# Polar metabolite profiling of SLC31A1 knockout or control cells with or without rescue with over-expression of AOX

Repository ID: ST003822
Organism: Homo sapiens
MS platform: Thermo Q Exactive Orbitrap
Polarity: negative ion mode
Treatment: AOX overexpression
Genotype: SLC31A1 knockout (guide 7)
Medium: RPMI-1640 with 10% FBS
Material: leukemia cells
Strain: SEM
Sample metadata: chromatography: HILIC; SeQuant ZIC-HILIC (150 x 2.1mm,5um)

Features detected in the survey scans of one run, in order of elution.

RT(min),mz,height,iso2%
7.12,143.035,2.7e5,-
7.12,271.046,2.2e5,-
7.12,229.083,1.8e5,-
7.12,213.041,1.6e5,-
7.12,123.015,1.3e5,-
7.12,151.994,1.1e5,-
7.12,113.036,1.1e5,-
7.12,329.052,1.0e5,-
7.12,313.105,9.7e4,-
7.12,349.060,8.0e4,-
7.14,345.064,8.0e4,-
7.14,293.052,1.4e6,-
7.14,87.009,1.0e6,-
7.14,141.020,7.7e5,-
7.14,113.024,6.1e5,-
7.14,287.058,4.3e5,-
7.14,189.022,4.2e5,-
7.14,183.030,3.4e5,-
7.14,221.031,2.4e5,-
7.14,115.040,1.8e5,-
7.14,115.077,1.7e5,-
7.14,245.078,1.6e5,-
7.14,152.036,1.4e5,-
7.14,147.057,1.1e5,-
7.14,242.177,1.0e5,-
7.14,387.058,9.3e4,-
7.14,475.071,9.2e4,-
7.16,261.033,1.3e5,-
7.17,453.089,6.4e5,-
7.17,98.025,3.0e5,-
7.17,214.036,2.9e5,-
7.17,183.988,1.8e5,-
7.17,228.997,1.7e5,-
7.17,154.004,1.5e5,-
7.17,216.015,1.2e5,-
7.17,156.996,9.9e4,-
7.17,277.145,8.8e4,-
7.17,125.995,7.7e4,-
7.19,201.041,1.1e6,-
7.19,243.051,9.5e5,-
